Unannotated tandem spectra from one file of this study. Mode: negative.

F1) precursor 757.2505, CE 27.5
108.0205: 126 | 123.0441: 183 | 149.0599: 117 | 171.1020: 115 | 209.1178: 249 | 210.1213: 107 | 211.1343: 138 | 249.0919: 238 | 271.0977: 181 | 341.1187: 140 | 385.1453: 205 | 477.1704: 156 | 509.1971: 1000 | 510.2008: 186

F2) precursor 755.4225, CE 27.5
59.0125: 112 | 61.9870: 65 | 71.0125: 52 | 169.1225: 1000 | 170.1265: 51 | 171.1019: 247 | 235.0819: 90 | 253.0925: 69 | 277.2174: 702 | 278.2201: 76 | 405.2132: 70 | 709.4160: 120 | 727.4242: 106 | 755.4250: 71

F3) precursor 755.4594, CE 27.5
61.9870: 61 | 71.0126: 54 | 209.1177: 1000 | 210.1213: 65 | 227.1281: 107 | 253.0923: 90 | 277.2172: 599 | 278.2210: 72

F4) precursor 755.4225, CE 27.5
59.0125: 125 | 61.9870: 98 | 71.0125: 50 | 169.1226: 599 | 171.1017: 159 | 209.1179: 41 | 253.0927: 85 | 277.2174: 1000 | 278.2206: 75 | 513.3082: 50 | 709.4127: 71 | 727.4287: 75 | 755.4178: 83

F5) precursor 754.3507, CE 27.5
61.9870: 1000

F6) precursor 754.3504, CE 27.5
61.9870: 1000

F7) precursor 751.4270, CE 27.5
59.0125: 79 | 195.1385: 136 | 197.1177: 322 | 205.1230: 106 | 221.1180: 173 | 223.1335: 1000 | 224.1368: 71 | 235.0820: 68 | 239.1287: 97 | 253.0926: 182 | 291.1965: 122 | 293.2122: 173 | 309.2070: 441 | 459.2238: 95

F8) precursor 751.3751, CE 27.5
75.0075: 1000 | 223.1335: 43 | 397.1349: 60

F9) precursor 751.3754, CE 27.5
75.0075: 1000 | 397.1349: 54

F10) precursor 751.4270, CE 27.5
59.0125: 69 | 71.0126: 59 | 101.0233: 45 | 111.0804: 60 | 195.1384: 108 | 197.1178: 295 | 205.1230: 91 | 223.1335: 1000 | 224.1371: 80 | 253.0928: 152 | 291.1967: 168 | 309.2072: 486 | 310.2105: 54 | 459.2237: 102

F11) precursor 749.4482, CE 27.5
55.0174: 18 | 57.0332: 30 | 59.0125: 130 | 71.0125: 221 | 73.0282: 33 | 75.0074: 148 | 83.0126: 36 | 85.0283: 157 | 89.0231: 91 | 95.0126: 33 | 99.0076: 106 | 101.0231: 19 | 113.0234: 65 | 749.4476: 1000

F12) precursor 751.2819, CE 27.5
59.0125: 49 | 117.0336: 51 | 119.0492: 548 | 145.0287: 148 | 163.0392: 1000 | 164.0425: 45 | 193.0496: 46 | 707.2922: 62

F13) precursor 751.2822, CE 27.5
59.0126: 41 | 117.0336: 46 | 119.0492: 511 | 145.0287: 144 | 163.0392: 1000 | 164.0424: 45 | 707.2918: 58

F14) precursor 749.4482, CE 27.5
57.0332: 34 | 59.0125: 146 | 61.9870: 109 | 71.0125: 245 | 73.0282: 36 | 75.0075: 145 | 83.0126: 39 | 85.0283: 175 | 87.0074: 27 | 89.0232: 83 | 95.0126: 34 | 99.0076: 128 | 113.0234: 73 | 749.4476: 1000

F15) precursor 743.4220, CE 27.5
59.0125: 112 | 61.9870: 100 | 147.0444: 91 | 149.0599: 110 | 150.0677: 692 | 163.0756: 179 | 177.0912: 89 | 179.1070: 288 | 477.3582: 101 | 480.3453: 146 | 494.3614: 180 | 495.3688: 1000 | 496.3723: 181 | 639.4116: 132

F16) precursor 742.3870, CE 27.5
61.9871: 1000 | 88.9868: 43 | 201.1127: 44 | 209.1178: 107 | 277.2174: 69 | 278.2204: 40

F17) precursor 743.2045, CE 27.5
121.0285: 101 | 125.0235: 234 | 135.0442: 719 | 149.0233: 115 | 151.0030: 185 | 165.0185: 171 | 167.0339: 119 | 193.0137: 1000 | 223.0236: 172 | 329.0670: 480 | 359.0765: 114 | 623.1612: 714 | 653.1774: 157 | 743.2051: 630

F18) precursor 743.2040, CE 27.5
121.0285: 106 | 125.0234: 181 | 135.0441: 669 | 151.0028: 143 | 165.0182: 149 | 167.0337: 147 | 193.0135: 1000 | 223.0243: 177 | 329.0668: 413 | 359.0768: 87 | 623.1617: 657 | 624.1660: 109 | 653.1691: 154 | 743.2043: 566

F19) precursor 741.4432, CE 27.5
59.0125: 840 | 61.9872: 85 | 71.0126: 133 | 73.0282: 133 | 83.0127: 48 | 87.0075: 46 | 101.0232: 159 | 113.0234: 62 | 169.1226: 108 | 209.1177: 46 | 459.3479: 318 | 477.3586: 1000 | 478.3621: 177 | 519.3700: 106

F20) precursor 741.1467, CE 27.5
59.0125: 44 | 121.0285: 1000 | 165.0185: 732 | 209.1178: 318 | 210.1212: 153 | 227.1285: 45 | 253.0928: 43 | 293.2124: 127 | 294.2155: 104 | 357.0612: 103 | 741.1466: 48

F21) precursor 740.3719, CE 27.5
61.9870: 1000

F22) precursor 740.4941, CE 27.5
61.9870: 1000

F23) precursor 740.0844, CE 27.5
134.0365: 41 | 193.0502: 46 | 408.9633: 16 | 651.9943: 33 | 666.0072: 16 | 667.0164: 22 | 679.9894: 123 | 680.9892: 23 | 682.0414: 27 | 694.0090: 21 | 710.0371: 119 | 711.0406: 21 | 725.0605: 43 | 740.0833: 1000

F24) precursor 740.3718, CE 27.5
61.9871: 1000

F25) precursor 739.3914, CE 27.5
59.0125: 353 | 61.9870: 85 | 87.0075: 83 | 96.9589: 74 | 134.0362: 61 | 150.0677: 65 | 163.0755: 1000 | 193.0498: 71 | 473.3274: 364 | 474.3309: 80 | 491.3377: 684 | 492.3412: 121 | 533.3476: 75 | 695.4016: 141

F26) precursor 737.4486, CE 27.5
59.0125: 1000 | 71.0126: 87 | 73.0282: 91 | 101.0233: 124 | 113.0234: 47 | 161.0447: 53 | 437.3423: 113 | 737.4499: 41

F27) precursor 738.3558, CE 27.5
61.9870: 1000

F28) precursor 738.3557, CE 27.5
61.9870: 1000

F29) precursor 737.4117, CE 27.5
59.0125: 69 | 61.9871: 31 | 69.0333: 48 | 71.0125: 54 | 89.0232: 27 | 101.0232: 46 | 161.0963: 59 | 179.1069: 81 | 197.1176: 468 | 198.1207: 31 | 253.0941: 28 | 277.2171: 616 | 278.2208: 58 | 737.4116: 1000

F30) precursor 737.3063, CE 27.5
59.0125: 81 | 61.9870: 75 | 71.0126: 98 | 78.9847: 71 | 79.9560: 140 | 80.9639: 809 | 94.9797: 192 | 96.9589: 115 | 148.9905: 70 | 152.9853: 70 | 164.9854: 142 | 183.1384: 74 | 225.0071: 242 | 737.3060: 1000

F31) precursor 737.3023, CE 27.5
59.0125: 47 | 117.0335: 55 | 134.0363: 782 | 149.0598: 63 | 160.0157: 90 | 175.0394: 105 | 193.0499: 1000 | 194.0533: 51

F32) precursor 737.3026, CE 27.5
117.0334: 48 | 134.0363: 734 | 149.0598: 64 | 160.0158: 75 | 175.0392: 108 | 193.0499: 1000 | 194.0533: 49

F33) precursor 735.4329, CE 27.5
59.0125: 1000 | 61.9871: 164 | 71.0126: 136 | 73.0282: 81 | 87.0075: 40 | 89.0232: 45 | 101.0233: 99 | 113.0234: 57 | 435.3267: 46 | 597.3785: 93 | 657.4014: 75

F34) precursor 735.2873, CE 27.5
117.0335: 66 | 119.0492: 500 | 145.0285: 155 | 163.0392: 1000 | 164.0425: 43 | 691.2869: 72

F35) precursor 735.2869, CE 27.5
59.0125: 54 | 93.0334: 59 | 117.0334: 70 | 119.0492: 523 | 145.0286: 192 | 163.0392: 1000 | 164.0429: 40 | 691.3012: 54

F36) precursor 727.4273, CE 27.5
59.0125: 66 | 149.0597: 78 | 150.0677: 550 | 163.0755: 187 | 164.0834: 54 | 177.0911: 59 | 179.1069: 135 | 464.3500: 118 | 478.3660: 174 | 479.3742: 1000 | 480.3775: 126 | 623.4163: 59

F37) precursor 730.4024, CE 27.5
61.9870: 1000

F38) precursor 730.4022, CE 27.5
61.9870: 1000

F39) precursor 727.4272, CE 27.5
59.0125: 170 | 71.0125: 60 | 87.0075: 71 | 137.0238: 57 | 147.0441: 114 | 149.0599: 92 | 150.0677: 562 | 163.0756: 235 | 179.1068: 139 | 464.3505: 150 | 478.3661: 240 | 479.3740: 1000 | 480.3781: 167 | 623.4168: 63

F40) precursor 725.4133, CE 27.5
57.0331: 58 | 59.0125: 89 | 71.0126: 75 | 78.9577: 70 | 152.9949: 109 | 171.1016: 63 | 185.1177: 615 | 209.1179: 174 | 227.1290: 74 | 253.0921: 90 | 277.2172: 836 | 278.2205: 113 | 279.2327: 122 | 725.4103: 1000

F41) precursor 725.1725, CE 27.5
57.0333: 175 | 83.0126: 49 | 125.0234: 1000 | 160.0157: 41 | 175.0390: 41 | 193.0499: 40 | 301.0718: 646 | 302.0753: 58

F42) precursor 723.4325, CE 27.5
83.0489: 43 | 209.1177: 1000 | 210.1212: 69 | 227.1284: 98 | 253.0926: 75 | 277.2171: 557 | 278.2204: 56

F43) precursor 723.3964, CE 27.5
59.0125: 460 | 61.9870: 175 | 71.0126: 153 | 73.0282: 69 | 85.0284: 97 | 87.0075: 147 | 101.0233: 77 | 134.0367: 88 | 147.0445: 117 | 163.0388: 98 | 193.0500: 122 | 619.3850: 113 | 679.4065: 1000 | 680.4091: 274

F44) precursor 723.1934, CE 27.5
134.0363: 406 | 160.0157: 42 | 175.0393: 47 | 193.0500: 400 | 285.0404: 65 | 313.0354: 369 | 328.0586: 155 | 343.0821: 1000 | 344.0856: 93

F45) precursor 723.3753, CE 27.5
61.9870: 129 | 78.9577: 50 | 91.0541: 102 | 109.0283: 163 | 121.0284: 61 | 135.0441: 836 | 147.0443: 97 | 152.9950: 59 | 179.0704: 78 | 209.1176: 153 | 277.2174: 60 | 301.1081: 1000 | 302.1116: 105 | 487.1952: 99

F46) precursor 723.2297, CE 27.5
59.0125: 158 | 121.0285: 1000 | 239.1073: 44

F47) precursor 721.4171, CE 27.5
59.0125: 1000 | 71.0125: 84 | 101.0231: 45 | 113.0232: 41 | 119.0491: 84 | 145.0287: 43 | 163.0392: 131 | 635.4158: 44 | 677.4270: 208 | 678.4300: 49

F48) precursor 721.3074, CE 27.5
117.0335: 48 | 134.0363: 803 | 149.0599: 68 | 160.0158: 93 | 175.0392: 110 | 193.0499: 1000 | 194.0532: 47

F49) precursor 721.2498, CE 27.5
59.0125: 73 | 117.0335: 59 | 119.0492: 598 | 133.0285: 76 | 145.0286: 154 | 163.0392: 1000 | 164.0426: 47 | 239.1074: 91

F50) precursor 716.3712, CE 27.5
61.9870: 1000

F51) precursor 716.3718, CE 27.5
61.9871: 1000

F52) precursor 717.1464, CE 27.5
59.0125: 1000 | 61.9870: 409 | 87.0075: 985 | 99.0074: 338 | 134.0364: 458 | 193.0498: 461 | 255.0510: 328 | 313.0351: 676 | 343.0820: 881 | 373.0580: 490 | 375.0727: 377 | 463.0665: 400 | 508.0647: 413 | 543.2236: 425

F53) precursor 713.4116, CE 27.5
59.0125: 1000 | 61.9870: 133 | 71.0125: 157 | 85.0282: 81 | 87.0076: 77 | 89.0232: 92 | 101.0231: 93 | 113.0231: 63 | 121.0285: 52 | 134.0366: 57 | 193.0497: 58 | 669.4219: 888 | 670.4258: 203 | 713.4180: 273

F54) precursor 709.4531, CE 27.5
59.0125: 1000 | 209.1178: 41 | 277.2172: 128

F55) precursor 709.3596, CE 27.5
59.0125: 48 | 91.0541: 46 | 109.0283: 246 | 121.0284: 123 | 123.0440: 40 | 134.0362: 56 | 135.0441: 590 | 147.0444: 46 | 149.0598: 136 | 271.0974: 1000 | 272.1008: 85

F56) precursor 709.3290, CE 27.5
59.0126: 142 | 67.0176: 145 | 87.0075: 367 | 93.0334: 1000 | 111.0442: 136 | 119.0493: 318 | 134.0364: 303 | 137.0235: 153 | 163.0393: 269 | 173.0448: 297 | 191.0555: 198 | 193.0499: 287 | 665.3392: 968 | 666.3401: 171

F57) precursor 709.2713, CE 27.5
87.0075: 54 | 121.0285: 1000 | 137.0235: 42

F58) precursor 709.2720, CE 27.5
59.0125: 44 | 93.0334: 350 | 134.0363: 54 | 137.0235: 1000 | 193.0500: 57 | 255.0299: 47 | 284.0327: 53 | 665.2763: 50

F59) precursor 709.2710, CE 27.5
93.0334: 358 | 134.0363: 51 | 137.0235: 1000 | 163.0394: 45 | 193.0500: 65 | 255.0300: 44 | 284.0325: 55 | 665.2717: 40

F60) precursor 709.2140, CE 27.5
87.0075: 57 | 93.0334: 200 | 111.0442: 65 | 119.0492: 1000 | 134.0364: 314 | 137.0235: 228 | 149.0599: 98 | 163.0392: 644 | 173.0448: 367 | 178.0263: 174 | 193.0500: 495 | 535.1610: 421 | 536.1637: 75 | 665.3398: 91

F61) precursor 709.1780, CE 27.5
87.0075: 1000 | 130.9976: 136 | 243.0296: 40 | 480.1060: 117

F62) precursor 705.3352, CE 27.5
59.0125: 536 | 71.0125: 442 | 87.0075: 132 | 89.0232: 408 | 97.0283: 108 | 101.0232: 367 | 113.0233: 133 | 119.0339: 124 | 209.1177: 313 | 245.1908: 186 | 289.1808: 748 | 307.1913: 1000 | 397.1349: 450 | 415.1457: 403

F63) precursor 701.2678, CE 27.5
59.0124: 46 | 87.0075: 1000 | 123.0441: 47 | 130.9977: 549 | 147.0442: 69 | 149.0596: 45 | 193.0501: 52 | 254.0432: 307 | 255.0497: 62 | 359.0760: 44 | 464.0723: 43 | 465.0734: 86 | 683.1918: 63 | 701.2740: 342

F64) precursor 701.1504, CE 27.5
87.0075: 384 | 130.9977: 191 | 147.0442: 117 | 254.0423: 92 | 313.0359: 237 | 328.0567: 83 | 329.0300: 111 | 343.0824: 231 | 359.0769: 168 | 435.0345: 93 | 465.0825: 158 | 671.1397: 83 | 673.1500: 191 | 701.1489: 1000

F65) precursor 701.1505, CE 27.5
61.9870: 114 | 87.0075: 1000 | 130.9976: 280 | 147.0441: 123 | 313.0352: 315 | 328.0591: 102 | 329.0306: 245 | 343.0822: 512 | 344.0509: 112 | 357.0612: 325 | 359.0770: 788 | 492.0706: 97 | 683.1984: 115 | 701.1401: 543

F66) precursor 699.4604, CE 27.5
61.9870: 113 | 78.9577: 391 | 80.9638: 81 | 110.9843: 207 | 167.0105: 79 | 195.1384: 103 | 255.2328: 817 | 256.2355: 92 | 293.2123: 1000 | 294.2158: 86 | 295.2264: 98 | 423.2500: 86 | 463.2468: 103 | 699.4591: 396

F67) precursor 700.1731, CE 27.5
61.9870: 1000 | 313.0355: 77 | 328.0587: 45 | 343.0821: 405 | 344.0854: 41

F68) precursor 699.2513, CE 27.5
59.0126: 69 | 87.0075: 1000 | 130.9977: 53 | 146.0367: 52 | 149.0599: 45 | 162.0315: 90 | 188.0471: 122 | 191.0556: 87 | 313.1451: 83 | 357.1710: 84 | 567.2455: 109 | 593.2606: 67 | 611.2722: 65 | 699.2560: 201

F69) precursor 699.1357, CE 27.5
87.0076: 109 | 149.0599: 80 | 175.0393: 95 | 219.0294: 78 | 357.0613: 118 | 377.0302: 258 | 392.0540: 76 | 407.0771: 194 | 435.0723: 116 | 463.0671: 1000 | 464.0708: 113 | 489.0466: 108 | 490.0544: 85 | 699.1416: 81

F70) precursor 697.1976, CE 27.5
108.0205: 463 | 109.0286: 82 | 134.0364: 246 | 135.0441: 43 | 149.0598: 117 | 152.0105: 813 | 153.0173: 54 | 163.0392: 41 | 179.0336: 50 | 253.0714: 58 | 289.1080: 80 | 365.1239: 270 | 429.1033: 161 | 697.1981: 1000

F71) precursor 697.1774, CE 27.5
59.0125: 1000

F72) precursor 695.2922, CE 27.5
117.0335: 63 | 134.0363: 884 | 135.0396: 41 | 149.0599: 71 | 160.0158: 69 | 175.0392: 93 | 193.0499: 1000 | 194.0533: 56

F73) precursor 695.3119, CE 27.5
59.0125: 1000 | 78.9577: 129 | 695.3111: 525

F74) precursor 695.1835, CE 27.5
59.0125: 41 | 117.0336: 59 | 124.0156: 78 | 134.0363: 801 | 139.0389: 62 | 149.0599: 83 | 160.0158: 60 | 175.0393: 101 | 178.0265: 48 | 193.0500: 1000 | 194.0531: 60

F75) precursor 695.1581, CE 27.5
59.0125: 35 | 61.9871: 87 | 523.0484: 17 | 536.0565: 16 | 607.0703: 36 | 635.0638: 154 | 636.0701: 24 | 637.1157: 38 | 649.0763: 24 | 665.1116: 182 | 666.1122: 31 | 679.1292: 17 | 680.1335: 24 | 695.1581: 1000

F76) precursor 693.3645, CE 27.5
91.0542: 57 | 109.0284: 243 | 121.0285: 113 | 123.0443: 49 | 134.0365: 62 | 135.0442: 566 | 147.0440: 47 | 149.0600: 125 | 271.0975: 1000 | 272.1007: 73

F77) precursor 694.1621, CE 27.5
108.0204: 57 | 116.9274: 177 | 117.0334: 40 | 134.0363: 688 | 138.0187: 655 | 149.0598: 77 | 160.0158: 68 | 175.0392: 90 | 178.0266: 81 | 193.0499: 1000 | 194.0532: 72

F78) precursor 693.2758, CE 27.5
59.0125: 1000 | 71.0125: 218 | 85.0282: 151 | 87.0075: 473 | 113.0234: 194 | 161.0963: 139 | 187.1121: 219 | 223.1335: 377 | 249.1131: 192 | 267.0718: 198 | 267.1231: 170 | 443.1608: 443 | 517.1930: 202 | 693.2744: 701

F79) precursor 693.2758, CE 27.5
59.0125: 1000 | 71.0125: 218 | 85.0282: 151 | 87.0075: 473 | 113.0234: 194 | 161.0963: 139 | 187.1121: 219 | 223.1335: 377 | 249.1131: 192 | 267.0718: 198 | 267.1231: 170 | 443.1608: 443 | 517.1930: 202 | 693.2744: 701

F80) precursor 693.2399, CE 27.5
59.0125: 302 | 71.0126: 264 | 75.0075: 204 | 85.0282: 295 | 87.0075: 352 | 113.0233: 404 | 134.0364: 632 | 193.0500: 440 | 249.0612: 216 | 267.0714: 649 | 343.0822: 175 | 443.1194: 870 | 517.1935: 275 | 693.2468: 1000

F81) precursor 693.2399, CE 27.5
59.0125: 302 | 71.0126: 264 | 75.0075: 204 | 85.0282: 295 | 87.0075: 352 | 113.0233: 404 | 134.0364: 632 | 193.0500: 440 | 249.0612: 216 | 267.0714: 649 | 343.0822: 175 | 443.1194: 870 | 517.1935: 275 | 693.2468: 1000

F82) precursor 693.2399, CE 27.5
59.0125: 265 | 71.0125: 294 | 75.0075: 195 | 85.0282: 288 | 87.0075: 165 | 113.0234: 404 | 134.0363: 689 | 175.0395: 172 | 193.0500: 509 | 249.0612: 232 | 267.0714: 654 | 443.1193: 1000 | 517.1924: 221 | 693.2420: 958

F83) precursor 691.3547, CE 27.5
59.0125: 184 | 71.0126: 150 | 87.0075: 63 | 89.0232: 110 | 101.0232: 100 | 113.0232: 48 | 195.1384: 80 | 223.1334: 61 | 275.2016: 41 | 293.2123: 1000 | 294.2155: 102 | 397.1349: 211 | 415.1457: 238

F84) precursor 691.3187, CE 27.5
59.0126: 70 | 60.9918: 168 | 88.9868: 1000 | 89.0232: 74

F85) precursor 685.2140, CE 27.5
87.0075: 196 | 147.0440: 58 | 152.0110: 75 | 175.0759: 119 | 187.0759: 63 | 201.0914: 104 | 219.1020: 75 | 227.1073: 81 | 229.0867: 170 | 273.0780: 93 | 289.1085: 54 | 333.0981: 322 | 351.1084: 1000 | 352.1120: 102

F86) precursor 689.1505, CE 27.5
59.0125: 146 | 71.0126: 103 | 119.0493: 94 | 134.0364: 105 | 163.0393: 110 | 193.0502: 114 | 209.1179: 165 | 271.0239: 94 | 313.0356: 373 | 328.0593: 157 | 343.0822: 491 | 345.0612: 378 | 661.1558: 136 | 689.1500: 1000

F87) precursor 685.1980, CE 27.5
59.0126: 65 | 117.0334: 59 | 134.0363: 864 | 135.0391: 41 | 147.0442: 55 | 149.0600: 79 | 160.0158: 75 | 175.0393: 94 | 193.0499: 1000 | 194.0534: 65

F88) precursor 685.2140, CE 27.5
87.0075: 196 | 147.0440: 58 | 152.0110: 75 | 175.0759: 119 | 187.0759: 63 | 201.0914: 104 | 219.1020: 75 | 227.1073: 81 | 229.0867: 170 | 273.0780: 93 | 289.1085: 54 | 333.0981: 322 | 351.1084: 1000 | 352.1120: 102

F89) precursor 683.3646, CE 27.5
59.0125: 250 | 71.0125: 101 | 101.0232: 59 | 113.0234: 48 | 171.1018: 1000 | 172.1055: 46 | 235.0818: 57 | 253.0930: 127 | 275.2018: 65 | 293.2122: 400 | 387.2541: 169 | 405.2641: 119 | 623.3437: 410 | 624.3484: 96

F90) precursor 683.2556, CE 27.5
91.0541: 112 | 105.0334: 167 | 119.0492: 155 | 121.0285: 135 | 137.0235: 165 | 147.0443: 1000 | 148.0521: 188 | 191.0344: 190 | 192.0419: 211 | 211.1334: 353 | 217.0138: 152 | 218.0215: 216 | 639.2554: 95 | 683.2565: 994

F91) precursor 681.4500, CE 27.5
110.9839: 216 | 203.8736: 215 | 204.1593: 205 | 217.8790: 183 | 237.9060: 209 | 253.2164: 215 | 276.9133: 182 | 277.2173: 951 | 445.2366: 1000 | 533.0872: 237
